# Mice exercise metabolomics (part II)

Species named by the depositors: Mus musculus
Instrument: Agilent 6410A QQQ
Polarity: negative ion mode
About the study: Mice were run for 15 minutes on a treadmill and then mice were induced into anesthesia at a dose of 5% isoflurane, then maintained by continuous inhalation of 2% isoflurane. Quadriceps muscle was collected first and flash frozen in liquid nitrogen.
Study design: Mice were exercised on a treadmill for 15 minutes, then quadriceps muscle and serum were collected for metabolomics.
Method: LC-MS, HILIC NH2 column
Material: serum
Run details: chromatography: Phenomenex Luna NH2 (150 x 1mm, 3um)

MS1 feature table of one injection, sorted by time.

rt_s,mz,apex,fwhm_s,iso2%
1270,350.864,7.3e2,41,-
1271,285.103,8.8e2,20,-
1271,414.882,7.5e2,7,-
1272,332.923,1.2e3,8,-
1272,352.864,7.9e2,12,-
1272,329.926,7.6e2,14,-
1273,255.826,1.2e3,58,-
1274,310.904,2.1e3,26,-
1274,287.919,1.7e3,7,-
1274,335.905,1.6e3,66,-
1274,199.807,1.1e3,23,-
1274,387.066,7.1e2,9,-
1275,417.534,2.7e3,10,-
1275,314.908,1.8e3,72,-
1275,176.049,1.2e3,12,-
1275,366.891,1.0e3,8,-
1275,532.518,8.4e2,9,-
1275,331.922,7.8e2,16,-
1275,635.358,7.6e2,67,-
1276,836.074,1.0e3,10,-
1277,274.884,9.9e2,52,-
1277,418.534,7.3e2,5,-
1279,477.271,7.2e2,11,-
1280,256.239,8.0e2,10,-
1281,214.916,1.7e3,9,-
1281,211.935,7.8e2,21,-
1281,293.892,7.5e2,39,-
1282,173.961,1.5e3,31,-
1282,354.955,8.4e2,5,-
1282,171.141,7.4e2,48,-
1283,208.074,9.6e2,26,-
1283,248.050,8.1e2,13,-
1284,276.934,8.6e2,13,-
1284,219.850,8.2e2,24,-
1285,257.930,1.7e3,17,-
1285,209.940,1.5e3,8,-
1285,199.809,1.2e3,13,-
1285,260.925,8.3e2,5,-
1285,331.923,8.2e2,21,-
1286,364.892,2.7e3,68,-
1286,297.824,1.3e3,33,-
1286,198.959,1.3e3,5,-
1286,257.822,1.1e3,23,-
1286,489.281,1.0e3,21,-
1287,214.919,1.7e3,9,-
1287,461.268,8.3e2,21,-
1288,366.892,1.2e3,9,-
1288,299.823,8.8e2,45,-
1288,705.993,7.5e2,81,-
1288,268.904,7.5e2,19,-
1288,134.897,7.4e2,25,-
1289,330.922,2.8e3,111,-
1289,456.833,7.3e2,17,-
1290,257.927,1.8e3,44,-
1290,261.060,9.0e2,26,-
1290,143.111,8.5e2,27,-
1290,403.554,8.2e2,20,-
1291,195.813,1.7e3,39,-
1291,209.936,1.6e3,21,-
1291,276.933,8.5e2,13,-
1292,289.911,9.0e2,10,-
1292,276.937,8.4e2,13,-
1293,234.925,2.8e3,24,-
1293,337.903,1.6e3,59,-
1293,332.918,1.3e3,37,-
1293,248.974,1.1e3,14,-
1293,198.958,1.0e3,11,-
1293,395.870,1.0e3,61,-
1293,318.890,8.7e2,18,-
1293,290.909,8.1e2,19,-
1294,259.926,1.3e3,50,-
1295,176.051,1.1e3,12,-
1296,534.811,1.5e3,51,-
1296,414.882,9.9e2,9,-
1296,229.017,9.7e2,26,-
1297,194.914,2.1e3,8,-
1297,372.974,1.5e3,124,-
1297,311.911,1.4e3,55,-
1297,456.835,1.2e3,20,-
1297,322.933,8.6e2,20,-
1297,285.106,8.2e2,5,-
1297,473.851,7.7e2,8,-
1298,338.994,2.4e3,29,-
1298,475.843,1.2e3,24,-
1298,398.863,1.1e3,12,-
1298,96.970,7.9e2,12,-
1299,370.875,1.3e3,4,-
1299,406.549,1.2e3,16,-
1300,587.962,2.0e3,11,-
1300,609.964,1.5e3,11,-
1300,294.892,1.0e3,15,-
1300,226.948,7.2e2,10,-
1301,174.958,1.9e3,36,-
1301,1034.959,1.3e3,9,-
1301,513.978,1.3e3,11,-
1301,274.883,1.0e3,29,-
1301,366.932,9.8e2,7,-
1301,563.942,9.5e2,11,-
1301,487.976,9.3e2,6,-
1302,583.968,2.4e3,9,-
